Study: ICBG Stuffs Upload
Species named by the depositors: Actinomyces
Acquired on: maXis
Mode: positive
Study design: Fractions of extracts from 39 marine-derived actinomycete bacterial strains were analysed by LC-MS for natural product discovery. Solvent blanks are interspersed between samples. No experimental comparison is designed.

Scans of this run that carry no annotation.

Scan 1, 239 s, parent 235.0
**MAIN PEAKS** 132.9 134.0 156.0 160.9 173.5 175.1 180.9 183.0 186.9 194.0 196.9 198.9 200.9 204.4 205.6 216.9 230.9 235.0

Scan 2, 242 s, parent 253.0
**MAIN PEAKS** 47.2 88.0 110.8 176.9 190.4 192.4 193.9 198.9 199.9 200.9 209.4 216.9 218.9 232.9 232.9 234.9 236.0 236.9

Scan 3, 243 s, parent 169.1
**MAIN PEAKS** 53.2 63.0 107.0 113.0 113.3 114.1 114.7 115.1 116.0 116.9 125.0 125.5 133.9 134.9 142.1 153.1 167.1 169.1

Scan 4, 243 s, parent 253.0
**MAIN PEAKS** 82.9 123.6 128.5 129.3 137.0 171.7 174.0 181.9 198.9 202.5 204.4 212.9 216.9 218.9 235.0 249.0 253.0 253.0

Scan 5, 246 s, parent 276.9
**MAIN PEAKS** 97.2 116.9 123.2 134.9 139.6 153.0 163.4 180.9 189.0 197.9 198.9 208.9 222.1 234.9 235.0 236.0 236.0 255.9

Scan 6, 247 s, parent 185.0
**MAIN PEAKS** 49.4 59.6 63.1 98.0 98.0 101.9 107.0 107.5 116.0 116.9 125.0 131.6 134.0 134.5 141.0 152.9 157.0 164.0

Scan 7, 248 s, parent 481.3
**MAIN PEAKS** 199.0 212.9 220.1 225.2 264.1 266.9 343.2 344.8 347.2 349.8 352.8 354.1 356.1 371.1 400.2 426.8 468.7 481.3

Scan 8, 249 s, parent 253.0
**MAIN PEAKS** 51.1 152.2 171.0 171.4 175.0 180.9 181.9 182.9 197.0 198.9 212.9 216.9 217.9 220.0 227.0 234.9 236.9 253.0

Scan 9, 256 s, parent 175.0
**MAIN PEAKS** 63.2 85.4 89.0 99.0 101.0 107.5 116.9 120.9 125.0 127.0 132.5 134.0 136.9 139.0 143.0 157.0 159.0 175.0

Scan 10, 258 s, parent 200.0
**MAIN PEAKS** 51.6 77.3 77.8 119.0 121.0 122.9 135.0 139.0 141.0 157.0 158.4 159.0 162.0 173.0 175.0 176.0 177.0 191.9

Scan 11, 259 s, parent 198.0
**MAIN PEAKS** 60.1 61.6 82.0 121.0 122.9 122.9 127.0 138.9 139.0 140.0 156.0 156.7 157.0 159.0 159.5 161.0 175.0 176.0

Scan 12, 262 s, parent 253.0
**MAIN PEAKS** 49.8 79.8 109.0 120.5 146.0 151.4 157.0 162.3 167.9 168.9 180.9 199.9 200.9 201.9 216.9 235.0 235.0 251.0

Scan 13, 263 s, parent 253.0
**MAIN PEAKS** 59.6 96.9 102.0 135.0 155.0 169.7 173.0 195.9 198.9 199.9 216.9 218.9 230.9 235.0 236.0 236.9 248.9 250.9

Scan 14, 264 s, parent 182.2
**MAIN PEAKS** 74.0 89.0 96.0 98.0 98.0 102.0 116.0 123.0 125.0 134.0 139.0 141.1 143.0 143.5 153.0 162.2 169.9 173.0

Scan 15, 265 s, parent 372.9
**MAIN PEAKS** 152.9 153.1 241.9 246.1 248.4 251.9 267.1 274.1 284.9 297.9 300.9 307.9 312.4 315.2 318.9 336.9 354.9 372.9

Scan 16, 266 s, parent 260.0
**MAIN PEAKS** 52.0 110.4 125.0 147.0 181.9 193.9 196.4 198.9 198.9 200.3 202.1 216.9 234.9 236.0 237.0 238.9 248.9 254.9

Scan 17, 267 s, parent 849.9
**MAIN PEAKS** 267.2 336.1 349.2 368.2 379.1 422.2 459.2 543.2 566.3 582.3 582.8 583.8 646.3 706.8 766.4 823.7 837.4 844.4

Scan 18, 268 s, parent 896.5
**MAIN PEAKS** 96.8 171.1 223.1 244.1 276.2 289.4 373.7 438.2 455.9 589.6 617.7 641.2 657.4 673.2 731.2 873.9 875.5 896.5

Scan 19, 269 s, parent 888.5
**MAIN PEAKS** 148.1 155.1 268.1 337.2 338.2 346.1 365.2 365.2 366.2 422.2 493.3 612.8 651.7 660.0 695.3 701.8 888.5 888.6

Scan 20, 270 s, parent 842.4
**MAIN PEAKS** 94.6 169.1 226.9 285.1 297.1 337.2 366.2 383.2 394.2 409.2 422.2 489.8 499.3 574.8 576.3 590.2 601.7 825.4

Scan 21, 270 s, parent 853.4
**MAIN PEAKS** 116.1 173.1 240.2 266.1 272.1 349.1 352.2 436.2 446.2 553.8 648.2 655.7 778.3 804.4 813.4 853.3 853.4 853.5

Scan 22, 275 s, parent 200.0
**MAIN PEAKS** 68.9 88.1 122.8 122.9 132.0 134.1 135.9 139.0 141.0 153.0 157.0 158.0 159.0 175.0 176.0 177.0 178.9 195.0

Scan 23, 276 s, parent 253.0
**MAIN PEAKS** 47.3 78.5 95.2 134.9 158.9 164.9 169.8 198.9 200.4 208.9 212.9 216.9 218.9 230.1 235.0 235.0 236.0 253.0

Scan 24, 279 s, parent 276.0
**MAIN PEAKS** 105.4 134.9 135.0 153.0 168.9 171.0 186.9 198.9 199.9 212.9 215.9 216.9 217.2 231.2 233.1 235.0 261.9 269.9

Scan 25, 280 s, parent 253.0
**MAIN PEAKS** 70.3 71.6 99.0 115.8 163.0 175.4 180.9 186.9 192.9 198.9 200.9 208.9 216.9 218.9 231.9 234.9 242.9 253.0

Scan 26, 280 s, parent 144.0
**MAIN PEAKS** 75.0 86.4 89.0 89.5 90.0 91.1 92.4 94.0 116.1 116.9 117.1 118.9 119.1 121.9 122.9 134.0 134.9 139.0

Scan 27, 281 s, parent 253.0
**MAIN PEAKS** 45.4 61.4 72.4 94.9 110.2 157.0 185.0 194.9 198.9 199.9 200.9 211.4 214.9 216.9 218.9 234.9 236.9 253.0

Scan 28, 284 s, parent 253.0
**MAIN PEAKS** 131.1 151.7 165.9 169.8 183.9 191.9 192.5 197.9 198.9 200.9 200.9 209.4 216.9 216.9 217.9 219.9 234.9 253.0

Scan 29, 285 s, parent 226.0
**MAIN PEAKS** 63.5 98.3 101.7 105.0 107.6 121.0 134.1 139.0 141.0 154.9 157.0 157.0 159.0 163.9 175.0 185.0 203.9 212.9

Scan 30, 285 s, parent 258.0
**MAIN PEAKS** 51.5 111.2 112.9 116.9 128.5 140.9 141.0 162.9 180.9 183.9 186.9 188.0 198.9 206.9 216.9 234.9 253.0 255.9
